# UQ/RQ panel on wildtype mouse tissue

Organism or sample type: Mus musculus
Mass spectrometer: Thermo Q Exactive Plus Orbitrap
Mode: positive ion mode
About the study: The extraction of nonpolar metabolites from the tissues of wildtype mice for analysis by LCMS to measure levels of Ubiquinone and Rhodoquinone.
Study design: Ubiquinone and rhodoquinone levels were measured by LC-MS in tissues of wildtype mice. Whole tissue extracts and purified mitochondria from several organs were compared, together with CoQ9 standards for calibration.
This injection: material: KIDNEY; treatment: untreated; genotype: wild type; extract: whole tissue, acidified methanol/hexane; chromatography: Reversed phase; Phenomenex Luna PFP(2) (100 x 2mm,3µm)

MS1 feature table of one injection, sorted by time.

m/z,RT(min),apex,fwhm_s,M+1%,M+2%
706.608,4.42,1.7e4,4,-,-
961.706,4.42,1.6e4,12,-,-
834.686,4.42,1.6e4,4,-,-
619.533,4.42,1.6e4,10,-,-
736.636,4.43,3.8e4,5,-,-
652.564,4.43,3.5e4,5,-,-
936.735,4.43,3.2e4,4,-,-
926.743,4.43,3.0e4,6,-,-
923.193,4.43,2.4e4,5,-,-
928.735,4.43,2.3e4,6,-,-
711.547,4.43,2.3e4,7,44,-
851.708,4.43,1.9e4,6,-,-
947.716,4.43,1.8e4,6,-,-
821.632,4.43,1.6e4,7,-,-
724.508,4.43,1.6e4,4,-,-
799.584,4.44,3.2e4,3,-,-
635.555,4.44,1.6e4,4,-,-
694.462,4.45,2.0e4,2,-,-
734.627,4.46,3.8e4,5,-,-
910.717,4.46,3.7e4,6,-,-
748.536,4.46,2.5e4,6,-,-
849.666,4.46,2.3e4,5,-,-
736.530,4.46,2.2e4,3,-,-
669.532,4.46,1.9e4,4,-,-
677.032,4.46,1.8e4,7,-,-
632.994,4.46,1.7e4,6,-,-
838.705,4.47,3.8e4,4,-,-
762.647,4.47,2.2e4,5,-,-
613.509,4.47,1.8e4,9,-,-
632.637,4.47,1.7e4,36,-,-
666.617,4.48,4.6e4,6,-,-
871.181,4.49,2.4e4,2,-,-
675.508,4.49,2.3e4,4,-,-
678.597,4.50,5.2e4,12,-,-
696.622,4.50,5.1e4,8,-,-
737.655,4.50,3.6e4,6,-,-
622.582,4.50,3.4e4,14,-,-
735.506,4.50,3.2e4,3,-,-
623.585,4.50,2.9e4,6,-,-
704.627,4.50,2.6e4,7,-,-
693.606,4.50,2.5e4,5,-,-
665.598,4.50,1.8e4,4,-,-
978.764,4.51,5.5e4,6,-,-
907.683,4.51,5.2e4,7,-,-
710.628,4.51,5.0e4,4,-,-
717.424,4.51,5.0e4,2,-,-
948.756,4.51,4.9e4,6,-,-
932.698,4.51,4.9e4,5,-,-
637.579,4.51,4.7e4,8,-,-
722.636,4.51,4.4e4,9,-,-
717.551,4.51,4.4e4,8,-,-
751.666,4.51,4.1e4,7,-,-
847.631,4.51,4.0e4,4,-,-
768.667,4.51,3.9e4,6,-,-
606.556,4.51,3.5e4,13,-,-
629.455,4.51,3.2e4,2,-,-
692.613,4.51,3.2e4,6,-,-
704.608,4.51,2.9e4,6,-,-
709.632,4.51,2.9e4,5,-,-
683.534,4.51,2.7e4,9,-,-
791.543,4.51,2.4e4,5,-,-
611.364,4.51,2.1e4,5,-,-
807.676,4.52,5.5e4,4,-,-
788.513,4.52,5.3e4,5,-,-
763.531,4.52,4.9e4,6,-,-
817.466,4.52,4.9e4,7,31,-
698.553,4.52,4.8e4,4,-,-
690.503,4.52,4.7e4,4,-,-
992.759,4.52,4.5e4,6,-,-
650.613,4.52,3.3e4,3,-,-
605.402,4.52,2.9e4,8,-,-
721.493,4.52,2.5e4,9,-,-
619.425,4.52,1.7e4,4,-,-
630.466,4.52,1.6e4,5,-,-
849.605,4.53,5.3e4,4,-,-
743.615,4.53,5.2e4,10,-,-
713.586,4.53,5.2e4,6,-,-
738.510,4.53,5.0e4,3,-,-
764.541,4.53,4.9e4,5,-,-
988.745,4.53,4.6e4,3,64,98
927.713,4.53,4.6e4,6,-,-
992.743,4.53,4.5e4,5,-,-
997.752,4.53,3.9e4,6,-,-
664.605,4.53,3.8e4,7,-,-
987.755,4.53,3.3e4,7,-,-
669.424,4.53,2.8e4,7,-,-
901.660,4.53,2.6e4,5,-,-
738.659,4.54,5.0e4,9,46,-
877.797,4.54,4.9e4,3,-,-
839.658,4.54,4.9e4,6,-,-
809.574,4.54,4.8e4,6,-,-
666.633,4.54,4.2e4,4,51,82
666.517,4.54,4.2e4,3,-,-
652.452,4.54,4.1e4,4,-,-
775.578,4.54,4.1e4,5,-,-
667.517,4.54,3.9e4,6,-,-
820.720,4.54,3.9e4,6,59,-
987.740,4.54,3.0e4,7,-,-
876.663,4.54,2.8e4,4,-,-
723.509,4.54,2.1e4,5,-,-
741.610,4.55,5.3e4,2,-,-
710.650,4.55,5.2e4,3,-,-
914.723,4.55,4.7e4,6,-,-
669.550,4.55,4.3e4,5,-,-
926.728,4.55,4.2e4,5,-,-
707.647,4.55,3.9e4,4,-,-
657.559,4.55,3.9e4,4,-,-
638.659,4.55,3.5e4,6,-,-
709.644,4.55,3.3e4,9,-,-
998.777,4.55,2.3e4,4,-,-
875.646,4.55,2.3e4,3,-,-
892.717,4.56,5.8e4,5,-,-
879.765,4.56,4.7e4,3,-,-
841.676,4.56,4.5e4,5,-,-
670.558,4.56,4.5e4,10,-,-
755.621,4.56,4.4e4,2,-,-
607.573,4.56,4.3e4,7,-,-
640.595,4.56,3.6e4,6,-,-
776.670,4.56,3.5e4,7,-,-
707.632,4.56,3.3e4,9,-,-
906.698,4.56,3.2e4,6,-,-
753.667,4.56,3.1e4,4,-,-
748.660,4.56,2.7e4,6,-,-
645.586,4.56,2.6e4,4,-,-
777.685,4.56,2.4e4,7,-,-
735.663,4.56,2.3e4,4,-,-
613.516,4.56,2.3e4,4,-,-
704.528,4.56,1.9e4,3,-,-
695.570,4.57,3.4e4,6,-,-
732.657,4.57,3.4e4,3,56,-
956.846,4.57,3.1e4,4,-,-
809.714,4.57,3.0e4,6,-,-
904.687,4.57,2.8e4,7,-,-
653.543,4.57,2.4e4,7,-,-
663.589,4.58,4.3e4,5,-,-
671.570,4.58,3.7e4,12,-,-
941.836,4.58,3.6e4,3,-,-
692.633,4.58,2.2e4,6,-,-
612.512,4.58,1.6e4,11,-,-
908.739,4.59,5.4e4,4,-,-
692.508,4.59,3.5e4,2,-,-
782.663,4.60,2.8e4,3,-,-
686.421,4.60,2.5e4,6,-,-
862.737,4.60,2.1e4,2,-,-
795.697,4.60,1.9e4,3,-,-
726.566,4.61,4.2e4,3,-,-
650.621,4.61,3.3e4,3,-,-
661.497,4.61,2.9e4,34,-,-
732.526,4.61,1.6e4,2,-,-
626.592,4.62,5.8e4,4,-,-
732.640,4.62,1.9e4,3,-,-
645.607,4.63,4.7e4,2,-,-
631.468,4.63,3.4e4,4,-,-
746.651,4.63,3.3e4,6,-,-
716.553,4.63,2.8e4,7,-,-
634.981,4.63,2.6e4,2,66,-
954.759,4.63,2.6e4,6,-,-
611.536,4.63,2.6e4,2,-,-
982.790,4.63,2.0e4,5,-,-
665.623,4.63,2.0e4,4,-,-
632.478,4.63,2.0e4,10,-,-
691.522,4.64,4.2e4,2,-,-
722.654,4.64,4.0e4,6,-,-
848.727,4.64,3.4e4,7,-,-
675.513,4.64,2.3e4,7,-,-
701.548,4.65,4.8e4,5,-,-
742.626,4.65,4.6e4,14,-,-
866.709,4.65,4.6e4,4,-,-
815.662,4.65,4.5e4,6,-,-
743.632,4.65,4.4e4,5,-,-
666.642,4.65,4.2e4,3,-,-
938.742,4.65,3.8e4,6,-,-
978.763,4.65,3.5e4,10,57,-
826.655,4.65,3.5e4,6,-,-
783.646,4.65,3.5e4,6,-,-
859.685,4.65,3.5e4,7,-,-
928.749,4.65,3.1e4,9,-,-
805.572,4.65,2.8e4,6,-,-
738.659,4.65,2.3e4,4,-,-
876.773,4.65,2.3e4,5,-,-
889.665,4.65,2.2e4,10,-,-
769.657,4.65,2.2e4,6,-,-
690.617,4.65,2.1e4,13,-,-
879.628,4.65,1.9e4,6,-,-
631.561,4.66,5.2e4,7,-,-
967.716,4.66,4.9e4,9,83,-
773.594,4.66,4.9e4,6,-,-
880.764,4.66,4.8e4,6,-,-
898.751,4.66,4.5e4,2,-,-
926.771,4.66,4.2e4,8,-,-
969.729,4.66,4.1e4,5,-,-
671.583,4.66,3.8e4,7,-,-
846.702,4.66,3.8e4,4,-,-
804.692,4.66,3.7e4,6,-,-
914.738,4.66,3.4e4,6,-,-
825.636,4.66,3.2e4,4,-,-
952.746,4.66,3.2e4,6,-,-
823.732,4.66,3.1e4,5,-,-
882.691,4.66,3.1e4,5,-,-
698.590,4.66,3.1e4,6,-,-
971.757,4.66,3.0e4,5,-,-
947.746,4.66,3.0e4,5,-,-
830.697,4.66,3.0e4,5,-,-
635.454,4.66,2.9e4,8,-,-
974.774,4.66,2.9e4,4,-,-
784.662,4.66,2.5e4,4,-,-
992.766,4.66,2.4e4,4,-,-
655.492,4.66,2.4e4,2,-,-
879.740,4.66,2.2e4,4,-,-
689.512,4.66,1.9e4,3,-,-
624.504,4.66,1.8e4,2,-,-
674.505,4.66,1.5e4,6,-,-
613.612,4.67,5.4e4,12,-,-
951.726,4.67,5.3e4,5,-,-
870.713,4.67,5.0e4,7,-,-
791.546,4.67,4.8e4,9,-,-
939.726,4.67,4.7e4,3,-,-
840.680,4.67,4.6e4,7,-,-
885.695,4.67,4.5e4,6,-,-
677.608,4.67,3.7e4,7,-,-
845.627,4.67,3.6e4,4,-,-
809.577,4.67,2.2e4,3,-,-
888.744,4.67,1.9e4,7,-,-
717.549,4.67,1.9e4,5,-,-
991.743,4.67,1.9e4,9,-,-
626.489,4.67,1.6e4,7,-,-
981.787,4.68,3.2e4,7,-,-
621.442,4.68,3.2e4,9,-,-
837.722,4.68,2.7e4,7,-,-
635.461,4.69,3.4e4,23,-,-
778.539,4.69,2.8e4,3,-,-
681.676,4.69,2.8e4,4,-,-
779.557,4.69,2.1e4,3,-,-
790.546,4.69,2.1e4,5,-,-
857.334,4.69,2.0e4,3,-,-
663.952,4.69,1.9e4,4,-,-
756.349,4.69,1.9e4,2,-,-
923.748,4.70,5.6e4,7,-,-
708.250,4.70,5.5e4,4,-,-
708.715,4.70,5.0e4,4,-,-
841.508,4.70,4.7e4,5,-,-
773.440,4.70,4.5e4,4,22,-
849.582,4.70,3.6e4,6,-,-
621.434,4.70,3.5e4,28,-,-
663.821,4.70,3.3e4,2,96,-
681.239,4.70,3.3e4,4,-,-
748.553,4.70,3.1e4,6,-,-
663.088,4.70,3.1e4,3,-,-
730.422,4.70,3.0e4,11,-,-
855.335,4.70,2.9e4,4,-,-
821.557,4.70,2.9e4,4,-,-
645.585,4.70,2.8e4,3,-,-
694.490,4.70,2.8e4,4,-,-
905.662,4.70,2.7e4,6,-,-
649.437,4.70,2.7e4,6,-,-
852.386,4.70,2.4e4,2,-,-
670.415,4.70,2.4e4,3,-,-
850.373,4.70,2.3e4,2,-,-
765.375,4.70,2.3e4,2,-,-
746.539,4.70,2.2e4,9,-,-
824.391,4.70,2.1e4,6,-,-
619.422,4.70,2.0e4,6,-,-
713.435,4.70,1.9e4,6,-,-
768.545,4.71,4.3e4,5,-,-
796.542,4.71,4.3e4,6,53,-
844.655,4.71,4.2e4,6,-,-
600.469,4.71,3.7e4,46,-,-
948.732,4.71,3.1e4,2,-,-
812.685,4.72,5.0e4,6,-,-
614.485,4.72,3.6e4,7,-,-
810.552,4.72,2.7e4,15,-,-
760.667,4.72,2.6e4,2,-,-
789.644,4.72,2.4e4,7,-,-
735.524,4.72,2.4e4,5,-,-
644.498,4.73,5.6e4,309,-,-
600.558,4.73,5.4e4,4,63,-
604.525,4.73,5.0e4,8,-,-
830.683,4.73,5.0e4,15,-,-
679.465,4.73,4.4e4,4,-,-
782.654,4.73,4.2e4,5,-,-
605.522,4.73,4.0e4,6,-,-
845.640,4.73,3.6e4,10,-,-
960.743,4.73,3.2e4,6,-,-
965.705,4.73,2.7e4,4,-,-
771.653,4.73,2.4e4,3,-,-
744.586,4.73,2.2e4,3,-,-
913.698,4.74,4.9e4,4,-,-
813.618,4.74,4.3e4,4,-,-
886.704,4.74,3.2e4,5,-,-
840.690,4.74,3.1e4,9,-,-
818.699,4.74,3.0e4,12,-,-
760.206,4.74,2.7e4,4,-,-
854.710,4.74,2.6e4,4,-,-
741.612,4.74,2.3e4,4,-,-
723.663,4.74,2.2e4,6,-,-
781.585,4.74,2.1e4,6,-,-
631.565,4.75,3.9e4,7,-,-
650.615,4.75,3.3e4,9,-,-
625.611,4.75,2.4e4,11,-,-
799.672,4.75,2.3e4,4,-,-
634.594,4.75,2.1e4,6,-,-
769.662,4.75,1.9e4,3,-,-
828.659,4.77,5.6e4,6,-,-
754.602,4.77,4.5e4,3,-,-
899.717,4.77,4.1e4,6,-,-
939.710,4.77,4.0e4,7,78,-
926.738,4.77,3.9e4,7,-,-
792.719,4.77,3.8e4,6,-,-
755.591,4.77,3.6e4,3,-,-
692.650,4.77,3.6e4,5,-,-
734.534,4.77,3.4e4,4,-,-
957.729,4.77,3.3e4,5,-,-
743.631,4.77,3.1e4,4,-,-
716.640,4.77,2.9e4,5,59,47
735.546,4.77,2.7e4,7,-,-
836.741,4.77,2.6e4,7,-,-
760.558,4.77,2.5e4,6,-,-
864.760,4.77,2.4e4,6,-,-
862.760,4.77,1.8e4,3,-,-
731.601,4.78,3.7e4,5,-,-
784.673,4.78,3.6e4,6,-,-
724.614,4.78,3.6e4,6,44,-
785.670,4.78,3.5e4,6,-,-
953.750,4.78,3.4e4,18,-,-
827.644,4.78,3.2e4,6,-,-
949.696,4.78,3.1e4,9,-,-
609.596,4.78,2.8e4,10,-,-
955.767,4.78,2.8e4,7,-,-
796.674,4.78,2.8e4,5,-,-
798.687,4.78,2.6e4,7,-,-
774.683,4.78,2.5e4,4,-,-
873.686,4.78,2.4e4,9,-,-
817.449,4.78,2.3e4,4,-,-
765.701,4.78,1.7e4,4,-,-
885.707,4.79,4.9e4,6,-,-
882.697,4.79,4.9e4,5,-,-
927.742,4.79,3.9e4,4,-,-
617.510,4.79,3.9e4,3,-,-
942.725,4.79,3.6e4,5,-,-
831.678,4.79,3.3e4,7,-,-
689.525,4.79,3.3e4,8,62,-
797.681,4.79,3.1e4,4,-,-
950.711,4.79,2.8e4,5,-,-
846.650,4.79,2.8e4,7,-,-
826.689,4.79,2.4e4,10,-,-
608.500,4.79,2.3e4,3,50,-
852.751,4.79,2.3e4,4,-,-
640.599,4.79,2.3e4,4,-,-
802.650,4.79,2.2e4,6,-,-
803.665,4.79,2.1e4,6,-,-
674.490,4.79,1.8e4,5,-,-
752.662,4.79,1.8e4,6,-,-
766.683,4.79,1.8e4,4,-,-
633.484,4.79,1.6e4,5,-,-
753.659,4.79,1.5e4,6,-,-
857.685,4.80,5.5e4,6,-,-
699.496,4.80,5.5e4,4,-,-
811.628,4.80,5.1e4,2,-,-
833.615,4.80,4.7e4,3,-,-
673.474,4.80,4.3e4,3,-,-
878.765,4.80,4.0e4,6,-,-
698.599,4.80,4.0e4,6,72,-
876.739,4.80,4.0e4,5,-,-
843.694,4.80,3.4e4,9,-,-
696.573,4.80,3.1e4,3,-,-
820.746,4.80,2.8e4,13,-,-
685.571,4.80,2.8e4,4,-,-
808.726,4.80,2.7e4,4,-,-
824.707,4.80,2.7e4,5,-,-
775.573,4.80,2.4e4,4,-,-
965.705,4.80,2.3e4,5,-,-
736.671,4.80,2.2e4,5,-,-
687.562,4.80,1.9e4,4,-,-
666.640,4.81,5.6e4,6,43,-
806.714,4.81,5.3e4,5,49,-
739.511,4.81,5.1e4,4,65,-
703.546,4.81,4.5e4,9,-,-
930.775,4.81,3.5e4,7,-,-
702.536,4.81,3.4e4,10,-,-
619.529,4.81,3.0e4,6,-,-
824.693,4.81,2.8e4,12,-,-
954.759,4.81,2.7e4,5,-,-
660.492,4.81,2.6e4,15,-,-
816.675,4.81,2.5e4,6,-,-
853.713,4.81,2.4e4,4,-,-
701.526,4.81,2.1e4,6,-,-
664.618,4.81,2.1e4,6,-,-
749.546,4.81,1.9e4,2,-,-
693.665,4.81,1.7e4,2,-,-
974.786,4.82,1.5e4,2,-,-
672.625,4.83,5.1e4,6,50,22
614.574,4.83,4.7e4,4,-,-
849.721,4.83,4.2e4,3,-,-
861.634,4.83,2.5e4,4,-,-
642.590,4.84,5.6e4,5,59,21
738.630,4.84,5.5e4,4,54,-
889.681,4.84,5.3e4,9,-,-
743.578,4.84,4.9e4,4,76,27
899.702,4.84,4.5e4,8,-,-
890.673,4.84,3.3e4,10,-,-
